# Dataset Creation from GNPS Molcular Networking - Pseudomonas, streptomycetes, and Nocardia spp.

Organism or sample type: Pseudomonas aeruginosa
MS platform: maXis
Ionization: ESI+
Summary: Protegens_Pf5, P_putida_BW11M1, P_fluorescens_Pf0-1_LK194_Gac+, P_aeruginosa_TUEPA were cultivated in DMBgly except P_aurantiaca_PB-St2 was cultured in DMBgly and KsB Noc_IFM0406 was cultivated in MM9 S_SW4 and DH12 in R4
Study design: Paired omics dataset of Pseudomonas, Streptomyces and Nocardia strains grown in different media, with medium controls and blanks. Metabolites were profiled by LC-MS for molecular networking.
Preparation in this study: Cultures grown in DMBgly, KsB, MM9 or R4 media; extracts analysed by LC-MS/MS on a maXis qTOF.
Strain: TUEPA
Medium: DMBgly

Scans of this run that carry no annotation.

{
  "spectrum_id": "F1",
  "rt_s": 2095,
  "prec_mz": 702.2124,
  "peaks": [[73.0467, 8], [223.0638, 27], [225.0430, 6], [266.9991, 10], [281.0512, 14], [285.0100, 16], [297.0825, 6], [299.0621, 23], [341.0182, 19], [355.0701, 100], [356.0710, 30], [357.0682, 19], [359.0287, 36], [360.0295, 11], [361.0265, 8], [371.1017, 13], [429.0891, 18], [430.0895, 8]]
}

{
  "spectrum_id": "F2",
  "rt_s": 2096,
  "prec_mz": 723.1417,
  "peaks": [[207.0326, 15], [285.0403, 15], [286.0390, 15], [341.0163, 15], [355.0724, 34], [366.2818, 11], [384.2892, 15], [400.9694, 51], [401.9718, 14], [429.0899, 18], [441.3048, 12], [463.0358, 11], [467.1019, 100], [541.1213, 42], [685.4287, 14], [721.4882, 40], [721.5179, 11], [723.1420, 36]]
}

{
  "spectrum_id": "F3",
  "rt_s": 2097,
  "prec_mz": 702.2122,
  "peaks": [[73.0468, 10], [223.0639, 29], [266.9992, 11], [281.0515, 16], [285.0101, 16], [297.0826, 7], [299.0621, 24], [300.0629, 7], [341.0179, 19], [355.0701, 100], [356.0705, 35], [357.0684, 21], [359.0286, 39], [360.0292, 12], [361.0266, 8], [371.1016, 14], [429.0888, 20], [430.0898, 9]]
}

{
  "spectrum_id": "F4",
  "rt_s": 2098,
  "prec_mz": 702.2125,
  "peaks": [[73.0467, 8], [223.0638, 29], [266.9992, 10], [281.0511, 15], [285.0095, 16], [297.0828, 7], [299.0619, 28], [300.0624, 7], [341.0181, 19], [355.0700, 100], [356.0707, 32], [357.0682, 19], [359.0288, 40], [360.0291, 13], [361.0265, 7], [371.1013, 14], [429.0889, 18], [430.0899, 8]]
}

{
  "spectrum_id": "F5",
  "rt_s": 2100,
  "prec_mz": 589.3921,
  "peaks": [[81.0705, 2], [87.0431, 2], [88.0757, 2], [133.0640, 2], [133.0868, 2], [256.1464, 2], [371.2230, 15], [372.2270, 4], [380.4221, 3], [403.1917, 2], [420.1967, 13], [421.2055, 100], [422.2088, 22], [423.2011, 6], [514.4984, 18], [515.5067, 6], [516.5123, 3], [589.3940, 52]]
}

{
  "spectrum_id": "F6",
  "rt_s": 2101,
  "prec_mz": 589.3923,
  "peaks": [[88.0760, 12], [101.0718, 3], [115.0757, 2], [133.0643, 4], [227.2047, 2], [371.2237, 24], [380.4255, 3], [382.4413, 3], [391.2072, 2], [420.1982, 12], [421.2063, 100], [422.2093, 37], [423.2032, 11], [424.2007, 3], [514.5012, 21], [515.5020, 13], [525.3098, 2], [589.3939, 73]]
}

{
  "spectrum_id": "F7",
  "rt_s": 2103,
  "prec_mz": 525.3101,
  "peaks": [[59.0489, 2], [71.0844, 2], [89.0608, 4], [90.9757, 4], [96.9435, 2], [173.1557, 2], [260.2059, 2], [285.0980, 2], [359.1833, 5], [387.2412, 2], [392.2018, 2], [393.3340, 2], [427.2968, 3], [447.2944, 3], [522.5936, 7], [523.5035, 4], [523.5977, 5], [525.3098, 100]]
}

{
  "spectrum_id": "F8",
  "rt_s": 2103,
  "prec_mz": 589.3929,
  "peaks": [[87.0545, 2], [88.0762, 6], [135.0796, 3], [256.1457, 5], [327.1933, 3], [371.2230, 19], [372.2259, 5], [373.2226, 2], [391.2009, 3], [420.2003, 10], [421.2062, 100], [422.2101, 21], [423.2032, 10], [514.4967, 22], [515.5006, 15], [525.3109, 3], [587.5274, 2], [589.3926, 80]]
}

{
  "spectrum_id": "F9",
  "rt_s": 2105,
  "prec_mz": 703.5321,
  "peaks": [[223.0643, 20], [224.0642, 6], [266.9985, 7], [281.0518, 10], [285.0098, 15], [297.0823, 6], [299.0618, 25], [341.0185, 7], [355.0699, 60], [356.0704, 31], [357.0685, 14], [359.0282, 29], [360.0287, 10], [361.0270, 8], [371.1013, 9], [429.0893, 11], [583.2064, 6], [703.5338, 100]]
}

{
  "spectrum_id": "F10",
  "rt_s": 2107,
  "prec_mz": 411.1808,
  "peaks": [[200.9463, 4], [214.9620, 7], [229.1986, 21], [230.2021, 4], [231.1169, 14], [232.9732, 5], [233.1138, 4], [242.9939, 7], [263.0890, 7], [265.0856, 4], [296.0687, 9], [297.0759, 9], [298.0663, 4], [369.1349, 37], [370.1370, 9], [371.1313, 21], [383.1516, 3], [411.1817, 100]]
}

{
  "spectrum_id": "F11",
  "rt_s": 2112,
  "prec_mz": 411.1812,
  "peaks": [[200.9464, 4], [205.0107, 7], [214.9617, 5], [229.1987, 17], [231.1171, 16], [233.1154, 7], [238.9977, 8], [242.9938, 7], [244.9897, 4], [263.0895, 5], [265.0869, 4], [296.0688, 8], [297.0763, 7], [299.0752, 5], [369.1339, 45], [370.1385, 6], [371.1324, 21], [411.1813, 100]]
}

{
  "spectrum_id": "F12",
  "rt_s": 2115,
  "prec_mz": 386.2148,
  "peaks": [[71.0854, 3], [85.1012, 2], [91.0532, 2], [190.0320, 8], [220.1125, 23], [227.0412, 2], [228.0474, 7], [242.0633, 2], [246.1275, 3], [260.0742, 16], [260.1429, 9], [261.0782, 3], [274.1588, 3], [296.3322, 2], [354.1889, 100], [355.1919, 30], [356.1892, 4], [386.2147, 49]]
}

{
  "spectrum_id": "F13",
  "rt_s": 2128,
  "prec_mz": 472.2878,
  "peaks": [[73.0104, 10], [81.0706, 2], [83.0853, 2], [135.0031, 2], [143.0892, 1], [190.0325, 2], [192.0477, 2], [210.0584, 100], [211.0607, 11], [212.0550, 4], [263.2372, 1], [279.8980, 6], [281.8949, 4], [289.8924, 2], [469.3153, 1], [469.3885, 12], [470.3913, 6], [472.2880, 22]]
}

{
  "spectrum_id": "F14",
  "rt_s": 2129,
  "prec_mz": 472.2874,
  "peaks": [[67.0541, 1], [73.0106, 9], [81.0698, 2], [95.0856, 1], [109.1024, 1], [135.0046, 1], [190.0315, 5], [191.0351, 1], [192.0474, 3], [210.0586, 100], [211.0619, 12], [212.0535, 4], [279.8991, 6], [281.8957, 4], [283.8946, 1], [469.3872, 10], [470.3914, 5], [472.2884, 17]]
}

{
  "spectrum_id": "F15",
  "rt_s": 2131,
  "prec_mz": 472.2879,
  "peaks": [[73.0109, 5], [81.0685, 1], [120.0443, 1], [135.0034, 2], [190.0323, 33], [191.0369, 5], [192.0476, 3], [210.0587, 100], [211.0606, 13], [212.0561, 3], [217.9524, 2], [270.9763, 2], [279.8978, 8], [281.8955, 9], [469.3120, 2], [469.3860, 18], [470.3888, 6], [472.2891, 25]]
}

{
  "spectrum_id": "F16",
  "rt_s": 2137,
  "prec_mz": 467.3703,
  "peaks": [[89.0599, 4], [101.0720, 2], [182.9361, 2], [190.0325, 78], [191.0347, 6], [208.0420, 4], [210.0595, 8], [215.9548, 4], [257.2319, 2], [279.8975, 29], [288.0437, 2], [289.8917, 2], [336.3246, 2], [401.2995, 5], [402.3033, 3], [425.2837, 3], [427.3020, 3], [467.3711, 100]]
}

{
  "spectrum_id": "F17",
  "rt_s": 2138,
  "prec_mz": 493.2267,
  "peaks": [[90.9771, 2], [101.0707, 3], [172.1184, 2], [203.0165, 3], [235.9968, 3], [268.9772, 100], [269.9806, 9], [270.2428, 4], [270.9729, 15], [299.9962, 3], [318.0069, 7], [320.0059, 3], [357.1483, 5], [381.1028, 23], [382.1070, 4], [395.2204, 2], [455.3171, 7], [493.2253, 7]]
}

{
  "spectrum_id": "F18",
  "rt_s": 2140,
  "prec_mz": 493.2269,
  "peaks": [[101.0712, 3], [158.9663, 2], [172.1164, 4], [203.0170, 6], [235.9977, 2], [268.9772, 100], [269.9799, 9], [270.9732, 20], [299.9991, 2], [301.9980, 2], [318.0064, 9], [320.0064, 2], [381.1016, 23], [382.1032, 4], [383.0962, 4], [455.3127, 4], [491.3031, 2], [493.2225, 3]]
}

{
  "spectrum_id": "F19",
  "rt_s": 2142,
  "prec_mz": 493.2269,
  "peaks": [[90.9767, 4], [116.0525, 2], [172.1158, 6], [203.0179, 5], [204.0869, 3], [235.9994, 2], [268.9771, 100], [269.9811, 10], [270.2429, 3], [270.9725, 21], [318.0066, 9], [320.0050, 4], [328.0046, 2], [381.1023, 16], [382.1053, 4], [383.0983, 2], [455.3132, 4], [493.2231, 2]]
}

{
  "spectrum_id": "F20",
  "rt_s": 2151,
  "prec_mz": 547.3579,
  "peaks": [[59.0494, 3], [73.0671, 2], [90.9766, 23], [101.0713, 6], [115.1105, 4], [178.0320, 2], [245.1488, 4], [245.1955, 3], [293.1296, 2], [298.3470, 2], [479.3710, 100], [480.3748, 29], [481.3764, 5], [482.3808, 3], [545.3670, 3], [545.3989, 3], [545.4167, 6], [545.4950, 2]]
}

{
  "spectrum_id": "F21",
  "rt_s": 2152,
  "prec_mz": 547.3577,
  "peaks": [[59.0496, 2], [71.0858, 1], [81.0301, 1], [90.9766, 20], [115.1115, 2], [173.1540, 1], [226.9516, 1], [245.1500, 3], [246.1539, 2], [265.1413, 1], [343.2216, 1], [357.2082, 1], [368.2570, 1], [479.3712, 100], [480.3748, 32], [481.3793, 6], [545.3708, 1], [545.4142, 8]]
}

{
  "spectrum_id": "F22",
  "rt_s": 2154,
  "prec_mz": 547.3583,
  "peaks": [[73.0651, 1], [89.0602, 1], [90.9767, 31], [101.0718, 2], [158.9633, 1], [173.1546, 1], [245.1487, 3], [245.1925, 1], [257.2112, 1], [405.2086, 2], [413.2693, 1], [413.2870, 2], [479.3713, 100], [480.3747, 28], [481.3779, 6], [505.2639, 1], [545.3621, 1], [545.4156, 5]]
}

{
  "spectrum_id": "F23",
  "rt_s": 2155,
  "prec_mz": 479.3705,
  "peaks": [[85.1005, 33], [90.9756, 28], [101.0709, 27], [159.0066, 22], [226.9523, 21], [233.0757, 24], [275.9317, 32], [312.0854, 52], [313.0873, 20], [314.0788, 30], [343.1309, 25], [343.2192, 31], [413.2867, 20], [439.2982, 25], [441.2973, 41], [451.0877, 20], [477.2062, 21], [479.3713, 100]]
}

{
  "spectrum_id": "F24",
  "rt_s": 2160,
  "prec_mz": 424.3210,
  "peaks": [[202.0871, 4], [223.0990, 13], [224.1070, 28], [240.1022, 4], [294.1858, 71], [295.1920, 43], [296.1994, 16], [312.1965, 100], [313.1998, 19], [314.2112, 16], [336.2311, 6], [338.2469, 5], [352.2628, 4], [353.2360, 7], [396.3271, 22], [397.3310, 6], [422.3059, 4], [424.3207, 23]]
}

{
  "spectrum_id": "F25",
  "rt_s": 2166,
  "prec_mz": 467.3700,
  "peaks": [[90.9765, 1], [216.1748, 1], [279.9003, 1], [359.2220, 1], [427.2993, 1], [430.3089, 22], [431.3123, 2], [467.3712, 100]]
}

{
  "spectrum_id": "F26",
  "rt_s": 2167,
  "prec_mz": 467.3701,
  "peaks": [[216.1766, 1], [359.2229, 1], [430.3090, 14], [431.3133, 2], [467.3712, 100]]
}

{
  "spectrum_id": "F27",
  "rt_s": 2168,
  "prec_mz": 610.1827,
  "peaks": [[73.0467, 19], [221.0854, 21], [239.0952, 27], [240.0965, 7], [266.9996, 13], [267.9999, 5], [281.0515, 15], [285.0099, 36], [286.0106, 10], [299.0624, 31], [300.0622, 8], [344.9764, 5], [355.0704, 100], [356.0708, 33], [357.0684, 21], [400.9848, 8], [415.0373, 8], [418.9954, 10]]
}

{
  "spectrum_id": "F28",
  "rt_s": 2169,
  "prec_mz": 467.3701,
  "peaks": [[359.2224, 1], [430.3084, 14], [431.3139, 1], [467.3710, 100]]
}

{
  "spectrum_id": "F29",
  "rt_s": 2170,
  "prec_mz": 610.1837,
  "peaks": [[73.0466, 17], [221.0846, 24], [239.0953, 29], [240.0960, 7], [266.9993, 13], [281.0513, 12], [285.0099, 35], [286.0101, 7], [287.0072, 5], [299.0620, 30], [300.0623, 7], [344.9762, 5], [355.0700, 100], [356.0707, 35], [357.0679, 22], [400.9857, 7], [415.0368, 9], [418.9963, 7]]
}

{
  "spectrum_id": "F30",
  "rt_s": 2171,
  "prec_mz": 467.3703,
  "peaks": [[359.2209, 1], [360.2303, 1], [430.3081, 16], [431.3122, 2], [467.3712, 100]]
}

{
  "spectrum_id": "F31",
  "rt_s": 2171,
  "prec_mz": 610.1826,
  "peaks": [[73.0467, 18], [221.0845, 22], [239.0954, 30], [240.0962, 8], [266.9995, 13], [281.0515, 11], [285.0099, 37], [286.0108, 8], [287.0085, 5], [299.0622, 29], [300.0629, 10], [344.9760, 6], [355.0702, 100], [356.0708, 34], [357.0681, 22], [400.9854, 7], [415.0372, 8], [418.9953, 9]]
}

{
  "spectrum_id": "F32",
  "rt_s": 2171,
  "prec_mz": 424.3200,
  "peaks": [[223.0998, 14], [224.1069, 41], [225.1113, 7], [294.1852, 63], [295.1918, 41], [296.1993, 17], [312.1963, 100], [313.1988, 25], [314.2109, 20], [336.2333, 18], [337.2387, 7], [338.2467, 5], [353.2366, 7], [354.2433, 23], [355.2463, 5], [396.3262, 25], [397.3310, 9], [424.3217, 25]]
}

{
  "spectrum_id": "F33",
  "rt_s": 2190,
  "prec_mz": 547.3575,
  "peaks": [[59.0490, 4], [83.0852, 2], [90.9764, 32], [101.0713, 1], [115.1112, 3], [257.2124, 11], [279.1942, 6], [289.2203, 2], [307.2296, 3], [343.2206, 2], [368.2597, 2], [410.2499, 3], [413.2665, 2], [414.2813, 1], [479.3711, 100], [480.3748, 30], [481.3736, 5], [545.4189, 8]]
}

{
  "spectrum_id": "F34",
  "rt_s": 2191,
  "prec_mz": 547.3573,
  "peaks": [[85.1002, 3], [90.9771, 29], [101.0701, 3], [158.9638, 3], [190.0320, 3], [257.2114, 14], [258.2158, 4], [279.1939, 7], [285.2412, 2], [307.2334, 2], [412.2663, 3], [479.3722, 100], [480.3140, 2], [480.3736, 27], [481.3772, 7], [545.3695, 3], [545.4156, 12], [545.4973, 3]]
}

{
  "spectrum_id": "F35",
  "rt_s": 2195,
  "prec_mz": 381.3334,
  "peaks": [[80.9481, 2], [85.0999, 1], [90.9760, 6], [106.9500, 2], [158.9651, 3], [177.0144, 2], [184.8866, 2], [190.1632, 1], [199.9711, 1], [204.1720, 1], [230.0282, 2], [234.0055, 3], [242.9279, 1], [294.2224, 2], [296.3319, 4], [298.9420, 1], [366.2796, 2], [381.3348, 100]]
}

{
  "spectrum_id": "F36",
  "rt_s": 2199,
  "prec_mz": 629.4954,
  "peaks": [[89.0596, 1], [90.9769, 1], [101.0701, 1], [177.0901, 1], [193.1207, 1], [223.1310, 1], [226.9518, 5], [265.1762, 1], [270.9709, 1], [295.1873, 1], [319.2225, 1], [337.2374, 1], [341.2709, 1], [342.2707, 1], [357.1472, 1], [627.4595, 1], [627.4749, 1], [629.4969, 100]]
}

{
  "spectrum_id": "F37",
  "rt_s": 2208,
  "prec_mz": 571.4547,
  "peaks": [[89.0604, 4], [187.0401, 6], [230.9857, 3], [236.0154, 6], [237.0224, 19], [301.2093, 3], [343.2451, 3], [355.2281, 17], [396.2903, 11], [397.2943, 4], [404.2029, 13], [405.2102, 75], [406.2130, 11], [407.2092, 4], [436.2698, 4], [569.3978, 2], [569.4425, 3], [571.4550, 100]]
}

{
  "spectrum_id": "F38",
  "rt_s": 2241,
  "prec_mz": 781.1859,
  "peaks": [[223.0644, 5], [281.0507, 3], [282.0524, 3], [285.0082, 3], [299.0617, 3], [300.0628, 2], [301.0619, 4], [343.0167, 3], [355.0703, 9], [356.0708, 12], [357.0689, 13], [358.0685, 5], [359.0306, 3], [360.0282, 4], [361.0253, 4], [372.1020, 3], [431.0869, 4], [781.1875, 100]]
}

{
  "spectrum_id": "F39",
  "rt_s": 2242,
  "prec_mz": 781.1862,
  "peaks": [[223.0628, 2], [224.0640, 2], [281.0513, 2], [299.0613, 2], [300.0608, 2], [301.0600, 2], [343.0184, 2], [355.0707, 8], [356.0708, 9], [357.0677, 9], [358.0690, 3], [359.0278, 3], [360.0291, 3], [361.0266, 3], [371.1012, 2], [431.0885, 3], [432.0885, 2], [781.1887, 100]]
}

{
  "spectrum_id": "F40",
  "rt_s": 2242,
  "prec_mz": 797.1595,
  "peaks": [[89.0601, 7], [117.0898, 7], [226.9524, 28], [237.0791, 9], [242.9259, 17], [256.9605, 7], [285.0381, 26], [286.0394, 7], [325.0637, 10], [359.0561, 77], [360.0558, 14], [449.3609, 12], [467.1000, 92], [468.1080, 15], [541.1202, 100], [542.1201, 17], [615.1457, 5], [797.1605, 32]]
}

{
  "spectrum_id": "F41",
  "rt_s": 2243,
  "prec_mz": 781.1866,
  "peaks": [[73.0465, 2], [223.0644, 3], [281.0516, 2], [299.0616, 3], [300.0631, 2], [301.0586, 3], [355.0698, 9], [356.0704, 8], [357.0685, 10], [358.0695, 5], [359.0284, 3], [359.0675, 2], [360.0289, 2], [361.0276, 4], [371.1008, 2], [431.0872, 2], [432.0875, 2], [781.1874, 100]]
}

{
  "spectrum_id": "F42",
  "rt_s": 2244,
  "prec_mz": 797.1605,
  "peaks": [[211.0199, 5], [226.9518, 32], [285.0394, 21], [286.0392, 6], [325.0638, 5], [359.0564, 66], [360.0583, 11], [371.0472, 5], [389.2513, 5], [433.0754, 5], [449.3621, 7], [467.1027, 76], [468.1046, 14], [541.1213, 100], [542.1208, 35], [543.1207, 6], [615.1437, 6], [797.1646, 22]]
}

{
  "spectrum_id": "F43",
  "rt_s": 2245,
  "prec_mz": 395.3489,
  "peaks": [[85.1013, 1], [90.9770, 3], [106.9491, 1], [121.1165, 1], [158.9657, 1], [191.0301, 1], [196.1126, 1], [213.0097, 1], [223.0251, 1], [226.9500, 1], [269.0875, 1], [352.1838, 1], [357.1503, 1], [380.2906, 1], [393.2109, 1], [393.3177, 1], [395.3497, 100]]
}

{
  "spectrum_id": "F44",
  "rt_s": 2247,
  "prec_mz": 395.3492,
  "peaks": [[88.0765, 1], [90.9758, 3], [190.0450, 1], [210.1331, 1], [286.1820, 1], [323.2586, 1], [327.2312, 1], [328.2300, 1], [329.2023, 1], [329.2400, 1], [352.1841, 1], [395.3499, 100]]
}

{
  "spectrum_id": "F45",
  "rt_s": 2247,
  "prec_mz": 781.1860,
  "peaks": [[223.0640, 3], [281.0515, 3], [285.0094, 2], [299.0624, 4], [300.0628, 2], [301.0599, 3], [343.0165, 2], [355.0698, 10], [356.0703, 9], [357.0677, 11], [358.0683, 4], [359.0280, 4], [360.0296, 3], [361.0272, 3], [429.0892, 2], [430.0893, 2], [431.0871, 3], [781.1877, 100]]
}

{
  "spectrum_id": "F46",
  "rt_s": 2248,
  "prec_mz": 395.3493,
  "peaks": [[90.9768, 1], [120.9875, 1], [122.9284, 1], [191.0288, 1], [199.9653, 1], [210.0608, 1], [213.0129, 2], [322.2525, 1], [329.2408, 1], [395.3500, 100]]
}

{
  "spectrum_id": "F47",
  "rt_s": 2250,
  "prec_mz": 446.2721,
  "peaks": [[71.0856, 2], [73.0106, 5], [95.0854, 1], [139.1120, 2], [185.1174, 3], [190.0322, 100], [191.0353, 12], [192.0284, 4], [192.0470, 2], [203.1277, 4], [208.0424, 2], [210.0587, 46], [211.0614, 4], [212.0538, 1], [337.2349, 8]]
}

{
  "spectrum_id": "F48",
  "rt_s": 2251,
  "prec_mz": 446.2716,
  "peaks": [[71.0851, 1], [73.0102, 3], [139.1119, 2], [185.1172, 2], [190.0323, 100], [191.0352, 13], [192.0284, 5], [192.0467, 1], [203.1279, 3], [208.0430, 2], [210.0585, 23], [211.0619, 2], [337.2349, 5]]
}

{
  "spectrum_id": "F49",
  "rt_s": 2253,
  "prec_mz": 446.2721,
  "peaks": [[71.0854, 1], [73.0108, 2], [190.0322, 100], [191.0354, 13], [192.0282, 4], [203.1280, 2], [208.0431, 2], [210.0583, 16], [211.0611, 1], [337.2345, 4]]
}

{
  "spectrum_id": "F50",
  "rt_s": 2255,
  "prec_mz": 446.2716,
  "peaks": [[70.9952, 1], [73.0108, 2], [190.0322, 100], [191.0353, 12], [192.0281, 4], [208.0425, 2], [210.0584, 12], [211.0611, 1], [337.2357, 3]]
}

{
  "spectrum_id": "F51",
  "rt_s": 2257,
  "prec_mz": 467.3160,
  "peaks": [[190.0323, 100], [208.0434, 2], [215.0339, 1], [427.3011, 1], [428.3070, 1], [454.2830, 2], [465.3899, 5], [467.3170, 97]]
}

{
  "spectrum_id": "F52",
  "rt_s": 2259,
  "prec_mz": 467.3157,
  "peaks": [[190.0324, 94], [208.0430, 3], [215.0333, 2], [427.2984, 2], [429.3187, 2], [454.2750, 1], [465.3917, 6], [467.3167, 100]]
}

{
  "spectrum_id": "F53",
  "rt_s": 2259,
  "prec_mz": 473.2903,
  "peaks": [[70.9950, 1], [73.0107, 5], [120.0445, 1], [190.0322, 100], [191.0354, 15], [192.0280, 5], [192.0466, 2], [208.0426, 2], [210.0583, 37], [211.0620, 4], [212.0548, 2]]
}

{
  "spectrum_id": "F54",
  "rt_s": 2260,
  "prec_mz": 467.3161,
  "peaks": [[70.9945, 1], [89.0600, 1], [90.9764, 1], [101.0704, 2], [190.0324, 78], [208.0418, 1], [215.0340, 2], [427.2987, 1], [454.2752, 1], [464.0565, 1], [465.3918, 4], [467.3169, 100]]
}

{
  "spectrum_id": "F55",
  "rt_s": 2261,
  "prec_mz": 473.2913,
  "peaks": [[70.9948, 1], [73.0107, 3], [190.0322, 100], [191.0355, 16], [192.0282, 6], [192.0460, 1], [208.0427, 3], [210.0586, 23], [211.0618, 3]]
}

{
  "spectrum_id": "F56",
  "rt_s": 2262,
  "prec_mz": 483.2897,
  "peaks": [[90.9756, 9], [101.0700, 14], [159.0091, 24], [213.0111, 8], [216.9033, 6], [240.1538, 14], [267.1755, 52], [268.1795, 7], [269.2089, 10], [272.9678, 7], [317.1579, 100], [318.1610, 24], [397.2765, 15], [398.2803, 6], [441.3144, 9], [442.3223, 7], [443.3279, 7], [447.3448, 28]]
}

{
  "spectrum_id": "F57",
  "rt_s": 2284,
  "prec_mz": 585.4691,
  "peaks": [[174.9369, 2], [226.9514, 8], [227.9570, 1], [230.9852, 1], [242.9256, 6], [312.9875, 1], [313.2344, 2], [357.2584, 2], [410.3047, 12], [411.3095, 4], [447.3440, 10], [448.3477, 4], [449.3566, 2], [450.2817, 5], [451.2828, 2], [551.6736, 1], [583.4545, 2], [585.4706, 100]]
}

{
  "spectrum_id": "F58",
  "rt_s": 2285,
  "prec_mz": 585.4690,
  "peaks": [[90.9763, 3], [135.0027, 2], [158.9648, 2], [199.1344, 1], [226.9514, 5], [242.9256, 6], [244.9221, 2], [313.2374, 1], [327.0815, 1], [394.2196, 1], [401.2893, 2], [410.3064, 7], [411.3098, 4], [447.3433, 11], [448.3495, 4], [450.2842, 3], [582.4025, 1], [585.4708, 100]]
}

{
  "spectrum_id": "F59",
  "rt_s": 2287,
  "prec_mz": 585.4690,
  "peaks": [[85.1010, 2], [90.9764, 2], [106.9505, 2], [174.9365, 2], [226.9518, 6], [242.9250, 6], [283.2641, 3], [357.2616, 5], [401.2864, 2], [410.3057, 9], [411.3080, 2], [447.3441, 13], [448.3502, 5], [449.3566, 2], [450.2790, 3], [451.2845, 2], [583.4626, 1], [585.4701, 100]]
}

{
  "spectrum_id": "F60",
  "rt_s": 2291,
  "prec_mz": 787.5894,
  "peaks": [[74.0695, 4], [101.0702, 4], [117.0917, 3], [144.9981, 3], [158.9651, 3], [226.9521, 35], [233.1748, 2], [242.9253, 13], [243.9386, 3], [255.2324, 16], [256.2359, 6], [294.9430, 3], [311.0086, 4], [325.0645, 5], [362.9255, 5], [447.3388, 2], [447.8984, 3], [787.5906, 100]]
}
